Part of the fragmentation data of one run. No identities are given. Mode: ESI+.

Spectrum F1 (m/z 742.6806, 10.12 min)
{"peak_list": [[384.3247,0.29],[401.3470,0.28],[647.6219,0.08],[665.5949,1.00],[683.5801,0.05],[683.6157,0.22],[683.6614,0.09],[705.5869,0.38],[705.6182,0.15],[742.6779,0.08]]}

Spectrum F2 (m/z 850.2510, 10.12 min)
{"peak_list": [[266.9916,0.38],[281.0488,0.33],[341.0166,0.64],[355.0677,1.00],[371.1043,0.98],[429.0871,0.49],[445.1196,0.50],[815.1861,0.25],[833.5706,0.62],[850.2564,0.72]]}

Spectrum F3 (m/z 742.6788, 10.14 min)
{"peak_list": [[355.2967,0.12],[367.2990,0.05],[382.3839,0.05],[384.3251,0.65],[401.3501,0.35],[647.6407,0.09],[665.5912,1.00],[683.6036,0.40],[724.5869,0.05],[742.6873,0.24]]}

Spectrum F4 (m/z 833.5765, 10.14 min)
{"peak_list": [[355.3026,0.03],[384.3264,0.08],[401.3494,0.12],[402.3597,0.04],[573.4870,0.04],[815.5326,0.08],[815.5811,0.31],[833.5850,1.00]]}

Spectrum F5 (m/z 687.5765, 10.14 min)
{"peak_list": [[386.3337,0.23],[387.3379,0.22],[579.5119,0.18],[597.5204,0.63],[615.5397,0.36],[633.5546,0.19],[651.5633,0.17],[669.5659,0.13],[669.6138,1.00],[670.6113,0.14]]}

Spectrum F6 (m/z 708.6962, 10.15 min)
{"peak_list": [[100.1148,0.10],[381.3816,0.36],[424.3675,0.15],[645.6284,1.00],[663.6291,0.46],[663.6515,0.15],[663.6837,0.12],[673.5362,0.09],[687.6371,0.25],[687.6636,0.09]]}

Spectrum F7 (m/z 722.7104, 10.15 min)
{"peak_list": [[364.3649,0.15],[381.3796,0.39],[381.4071,0.13],[645.6285,1.00],[645.6775,0.18],[663.6423,0.57],[669.6260,0.12],[687.4673,0.12],[705.6152,0.15],[708.6154,0.33]]}

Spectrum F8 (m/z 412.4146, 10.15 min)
{"peak_list": [[67.0542,0.05],[81.0712,0.03],[81.0788,0.03],[95.0856,0.14],[100.1148,0.17],[117.0891,0.03],[212.2388,0.21],[227.1967,0.13],[230.2457,1.00],[412.4177,0.60]]}

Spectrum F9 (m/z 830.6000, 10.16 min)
{"peak_list": [[184.0761,0.25],[241.2136,0.70],[273.2225,0.08],[427.3082,0.42],[444.3214,0.08],[613.4005,0.48],[650.5577,0.12],[745.5350,0.07],[777.5751,0.10],[830.6009,1.00]]}

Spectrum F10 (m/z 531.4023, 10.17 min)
{"peak_list": [[93.0691,0.08],[513.4678,1.00]]}

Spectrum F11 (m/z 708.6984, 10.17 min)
{"peak_list": [[100.1124,0.10],[364.3528,0.18],[364.3682,0.10],[381.3825,1.00],[424.3532,0.12],[478.4082,0.08],[645.5873,0.18],[645.6204,1.00],[663.6332,0.58],[690.5325,0.23]]}

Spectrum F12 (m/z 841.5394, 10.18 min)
{"peak_list": [[231.1762,0.13],[395.1608,0.52],[395.1846,0.87],[411.3520,0.71],[411.3741,0.35],[444.4585,0.18],[740.5858,0.71],[756.5805,0.24],[823.6318,1.00]]}

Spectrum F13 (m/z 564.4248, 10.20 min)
{"peak_list": [[89.0660,0.03],[95.0842,0.05],[110.1014,0.01],[282.2735,0.08],[283.2782,0.05],[379.2832,0.07],[546.4846,0.12],[547.2552,0.02],[547.3930,0.06],[564.4212,1.00]]}

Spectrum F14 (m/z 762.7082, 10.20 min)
{"peak_list": [[121.0645,0.25],[165.1664,0.05],[257.1948,0.04],[263.2724,0.05],[313.2558,0.10],[397.3436,1.00],[666.5645,0.05],[667.6025,0.55],[703.6176,0.29],[744.5467,0.11]]}

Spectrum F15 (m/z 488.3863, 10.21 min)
{"peak_list": [[73.0281,0.03],[80.0511,1.00],[83.0884,0.19],[107.0915,0.06],[121.0696,0.03],[135.1190,0.04],[147.0771,0.04],[409.3323,0.06],[409.3524,0.20],[447.3564,0.24]]}

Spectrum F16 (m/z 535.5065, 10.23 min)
{"peak_list": [[81.0716,0.09],[147.0652,0.13],[248.2022,0.15],[281.0509,1.00],[281.0844,0.20],[290.2540,0.19],[326.9701,0.23],[332.2907,0.25],[341.0224,0.09],[535.5075,0.08]]}

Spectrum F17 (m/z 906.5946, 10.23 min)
{"peak_list": [[431.2864,0.07],[623.4376,0.26],[673.4798,0.09],[771.4750,0.07],[789.4938,0.62],[821.5078,0.07],[839.5056,0.11],[839.5524,0.13],[889.6362,0.12],[906.5905,1.00]]}

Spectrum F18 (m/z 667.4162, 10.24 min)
{"peak_list": [[382.3905,0.11],[385.3262,0.19],[386.3406,0.28],[401.3637,0.15],[403.3605,0.17],[599.4163,1.00],[599.4352,0.98],[621.4122,0.58],[649.6446,0.36],[649.6794,0.10]]}

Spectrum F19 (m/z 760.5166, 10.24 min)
{"peak_list": [[119.0841,0.03],[355.2995,0.04],[367.3021,0.02],[384.3241,0.25],[401.3491,0.28],[665.5949,1.00],[681.4669,0.10],[683.6078,0.10],[683.6365,0.06],[701.6143,0.66]]}

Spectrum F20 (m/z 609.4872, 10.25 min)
{"peak_list": [[165.0905,1.00],[181.1194,0.22],[379.2940,0.12],[427.3618,0.18],[429.3758,0.21],[574.4390,0.21],[591.5056,0.15],[592.4494,0.12],[592.4766,0.13],[609.4911,0.73]]}

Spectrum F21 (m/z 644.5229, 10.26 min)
{"peak_list": [[111.0417,0.07],[165.0898,1.00],[181.1204,0.25],[217.1177,0.10],[385.2222,0.12],[427.3466,0.29],[429.3752,0.11],[609.4788,0.71],[609.5023,0.38],[626.4787,0.08]]}

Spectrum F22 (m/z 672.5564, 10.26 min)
{"peak_list": [[165.0897,0.31],[372.3257,0.15],[373.3372,0.19],[384.3271,0.11],[385.3304,0.14],[600.5465,0.16],[609.4840,0.46],[636.5901,0.33],[654.5961,1.00],[672.5554,0.19]]}

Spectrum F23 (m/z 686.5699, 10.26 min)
{"peak_list": [[385.3248,0.18],[386.3418,0.28],[387.3437,0.36],[401.3532,0.08],[402.3552,0.15],[403.3687,0.13],[404.3716,0.10],[545.4593,0.08],[668.6178,1.00],[669.6091,0.10]]}

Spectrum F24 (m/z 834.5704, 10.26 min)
{"peak_list": [[425.2637,0.04],[469.3279,0.05],[525.3447,0.05],[781.5334,0.08],[799.5218,0.24],[799.5536,0.05],[817.4904,0.10],[817.5375,0.50],[818.5233,0.05],[834.5698,1.00]]}

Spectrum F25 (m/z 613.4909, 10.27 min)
{"peak_list": [[81.0682,0.15],[133.0653,0.16],[332.2951,0.16],[357.0717,0.17],[411.3628,0.57],[577.5518,0.22],[578.4647,0.24],[595.5064,0.22],[595.5409,0.22],[613.5001,1.00]]}

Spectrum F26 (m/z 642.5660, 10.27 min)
{"peak_list": [[588.5076,0.18],[588.5662,0.11],[589.5146,0.29],[601.4348,0.09],[606.5555,1.00],[607.4355,0.11],[624.5276,0.17],[624.5637,0.24],[625.4661,0.11],[642.5580,0.63]]}

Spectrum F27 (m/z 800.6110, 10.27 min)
{"peak_list": [[384.3264,0.70],[401.3400,0.25],[665.5766,0.45],[665.6077,1.00],[683.6053,0.14],[701.5955,0.26],[701.6317,0.19],[701.6708,0.20],[765.5827,0.12],[800.6181,0.34]]}

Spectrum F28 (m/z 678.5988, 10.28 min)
{"peak_list": [[133.0845,0.23],[262.2578,0.14],[280.2642,0.19],[615.5074,0.21],[642.5855,0.43],[660.5669,0.22],[660.5898,0.62],[660.6122,0.22],[661.5238,0.15],[678.5912,1.00]]}

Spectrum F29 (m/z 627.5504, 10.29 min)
{"peak_list": [[555.5105,1.00],[573.5243,0.67],[574.4826,0.10],[591.5396,0.31],[592.4985,0.36],[592.5200,0.48],[609.5403,0.10],[609.5629,0.17],[609.5893,0.21],[627.5558,0.49]]}

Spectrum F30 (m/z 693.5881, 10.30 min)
{"peak_list": [[381.3903,0.05],[423.3739,0.05],[429.3863,0.02],[478.3657,0.02],[657.5599,0.03],[658.5571,0.07],[675.5126,0.03],[675.5693,0.06],[675.6635,0.11],[693.5818,1.00]]}

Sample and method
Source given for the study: unidentified soil organisms
Acquired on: TripleTOF 5600
Method: positive mode, TripleTOF 5600
Material: soil
Study: Nitrogen deposition soil samples
Keywords: untargeted soil metabolomics
MassIVE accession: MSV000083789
